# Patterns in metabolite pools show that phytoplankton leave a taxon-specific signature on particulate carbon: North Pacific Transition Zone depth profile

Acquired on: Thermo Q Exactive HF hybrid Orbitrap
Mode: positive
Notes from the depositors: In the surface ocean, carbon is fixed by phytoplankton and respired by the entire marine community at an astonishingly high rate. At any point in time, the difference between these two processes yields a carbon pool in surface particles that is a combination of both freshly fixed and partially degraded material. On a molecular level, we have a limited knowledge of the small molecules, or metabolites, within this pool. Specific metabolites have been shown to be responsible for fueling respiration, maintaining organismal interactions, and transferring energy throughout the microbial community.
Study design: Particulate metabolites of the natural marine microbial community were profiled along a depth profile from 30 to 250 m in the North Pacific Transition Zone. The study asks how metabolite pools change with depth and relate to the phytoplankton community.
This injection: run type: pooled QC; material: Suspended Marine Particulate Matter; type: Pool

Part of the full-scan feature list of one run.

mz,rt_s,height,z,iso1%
192.888,201,1.5e5,-,-
194.887,201,1.4e5,-,-
458.883,201,8.8e4,-,-
195.123,201,5.8e4,-,-
368.822,201,3.9e4,-,-
152.057,202,7.1e4,-,-
259.132,202,6.7e4,-,-
124.041,202,4.0e4,-,-
119.086,202,3.9e4,-,-
111.075,203,3.3e4,-,-
196.885,204,3.4e4,-,-
115.095,205,3.9e4,-,-
98.080,205,3.2e4,-,-
183.113,205,3.1e4,-,-
189.002,206,3.3e4,-,-
210.113,208,4.2e4,-,-
166.117,208,3.4e4,-,-
115.051,208,4.3e4,-,-
239.175,208,3.7e4,-,-
203.139,209,1.9e5,-,-
211.300,209,3.5e4,-,-
166.109,209,3.3e4,-,-
253.113,210,5.3e4,-,-
166.975,211,3.7e4,-,-
434.168,212,5.1e4,-,-
230.103,214,3.5e4,-,-
313.996,215,6.3e4,-,-
110.080,215,3.4e4,-,-
206.129,215,3.4e4,-,-
210.124,215,3.3e4,-,-
243.135,216,3.6e4,-,-
116.071,217,1.8e5,-,-
173.100,217,9.9e4,-,-
246.037,217,4.7e4,-,-
193.144,217,4.2e4,-,-
299.161,217,3.7e4,-,-
112.059,217,3.5e4,-,-
136.062,218,2.1e5,-,-
130.134,218,3.8e4,-,-
421.233,218,3.7e4,-,-
242.158,218,3.6e4,-,-
484.058,218,3.3e4,-,-
85.051,218,3.1e4,-,-
229.155,219,8.1e4,-,-
867.340,219,3.9e4,-,-
281.150,219,6.3e4,-,-
155.107,219,3.4e4,-,-
95.044,219,3.4e4,-,-
195.124,220,5.6e4,-,-
187.097,220,4.4e4,-,-
180.088,220,3.6e4,-,-
304.176,220,3.4e4,-,-
233.150,221,7.4e4,-,-
161.082,221,3.3e4,-,-
218.139,221,3.2e4,-,-
170.100,222,2.9e5,-,-
170.078,222,6.6e4,-,-
152.068,222,5.6e4,-,-
189.095,222,5.2e4,-,-
271.137,222,4.3e4,-,-
251.985,222,4.3e4,-,-
284.295,222,4.0e4,-,-
234.134,222,3.5e4,-,-
342.218,222,3.3e4,-,-
168.088,222,3.3e4,-,-
241.004,222,3.1e4,-,-
125.079,223,2.1e5,-,-
97.084,223,1.4e5,-,-
168.066,223,7.0e4,-,-
340.123,223,4.3e4,-,-
108.056,223,3.7e4,-,-
180.045,224,3.5e4,-,-
186.113,224,3.2e4,-,-
126.086,225,4.5e4,-,-
189.124,226,1.0e5,-,-
153.091,226,3.9e4,-,-
128.107,226,3.5e4,-,-
316.285,227,4.6e4,-,-
194.123,228,8.3e4,-,-
134.081,228,3.9e4,-,-
313.285,228,3.4e4,-,-
230.103,228,3.1e4,-,-
229.191,229,3.9e4,-,-
315.301,230,1.6e5,1,22
93.045,230,7.7e4,-,-
177.102,230,3.4e4,-,-
133.076,230,3.4e4,-,-
164.101,230,8.8e4,-,-
135.092,230,3.4e4,-,-
382.200,230,3.4e4,-,-
114.128,231,4.0e4,-,-
218.103,231,3.1e4,-,-
181.127,234,2.4e5,-,-
257.165,234,9.1e4,-,-
113.084,234,4.2e4,-,-
194.093,234,3.6e4,-,-
147.055,234,3.3e4,-,-
169.109,234,3.2e4,-,-
296.161,236,3.7e4,-,-
117.103,237,8.8e4,-,-
328.624,237,6.2e4,-,-
225.123,237,3.2e4,-,-
340.123,238,3.9e4,-,-
230.103,238,3.6e4,-,-
165.009,238,3.4e4,-,-
175.098,239,6.9e4,-,-
150.078,239,5.7e4,-,-
183.113,239,4.3e4,-,-
155.118,239,3.5e4,-,-
209.129,239,3.3e4,-,-
188.128,240,6.3e4,-,-
206.068,240,4.4e4,-,-
237.911,240,3.7e4,-,-
262.144,240,3.5e4,-,-
281.150,240,3.3e4,-,-
124.112,241,4.7e4,-,-
406.223,241,3.4e4,-,-
212.895,241,3.4e4,-,-
168.088,241,3.4e4,-,-
172.091,241,1.1e5,-,-
354.051,241,5.5e4,-,-
184.064,241,4.4e4,-,-
107.086,242,3.5e4,-,-
64.065,242,3.4e4,-,-
147.092,242,3.2e4,-,-
112.051,243,2.1e5,-,-
122.043,243,4.4e4,-,-
145.097,243,3.6e4,-,-
188.118,243,3.2e4,-,-
120.081,244,3.4e4,-,-
144.077,245,3.7e4,-,-
107.050,247,3.8e4,-,-
226.180,247,3.4e4,-,-
165.139,247,3.2e4,-,-
284.197,248,3.7e4,-,-
149.931,248,3.6e4,-,-
115.087,252,1.6e5,-,-
85.040,252,9.2e4,-,-
112.059,252,3.3e4,-,-
120.102,252,5.7e4,-,-
195.124,252,5.5e4,-,-
128.107,253,3.5e4,-,-
146.093,254,4.3e4,-,-
177.133,254,3.1e4,-,-
383.153,258,2.2e5,-,-
166.109,258,4.0e4,-,-
127.123,258,3.9e4,-,-
164.071,259,3.5e4,-,-
201.114,260,3.8e4,-,-
241.004,260,3.4e4,-,-
184.108,260,3.3e4,-,-
95.044,261,4.0e4,-,-
299.161,261,3.1e4,-,-
210.076,262,3.8e4,-,-
100.051,262,3.7e4,-,-
384.157,262,3.7e4,-,-
242.284,262,3.4e4,-,-
323.175,262,3.3e4,-,-
218.129,263,5.0e4,-,-
213.196,264,4.5e4,-,-
275.143,264,4.0e4,-,-
187.097,264,3.9e4,-,-
270.134,265,3.3e5,-,-
133.076,265,3.4e4,-,-
98.080,265,3.3e4,-,-
276.090,266,7.8e4,-,-
112.062,266,5.0e4,-,-
164.093,266,3.8e4,-,-
183.113,266,3.2e4,-,-
262.144,266,3.2e4,-,-
202.108,267,8.2e4,-,-
89.108,267,4.4e4,-,-
180.088,267,3.9e4,-,-
186.222,267,3.5e4,-,-
98.097,267,3.2e4,-,-
271.137,268,5.0e4,-,-
214.127,268,4.2e4,-,-
289.122,268,4.1e4,-,-
212.895,268,3.7e4,-,-
211.300,269,3.8e4,-,-
251.991,270,1.1e5,-,-
480.196,270,8.8e4,-,-
256.300,270,4.4e4,-,-
484.177,271,1.8e5,-,-
141.047,272,1.7e5,-,-
215.068,272,1.6e5,-,-
269.101,272,4.4e4,-,-
258.170,272,4.2e4,-,-
161.096,272,4.1e4,-,-
269.035,272,3.6e4,-,-
180.045,272,3.3e4,-,-
127.033,273,2.4e5,-,-
285.030,273,7.9e4,-,-
158.081,273,4.4e4,-,-
272.092,273,4.3e4,-,-
218.103,273,3.7e4,-,-
166.975,273,3.2e4,-,-
154.053,273,3.1e5,-,-
177.033,273,4.4e4,-,-
485.181,273,4.0e4,-,-
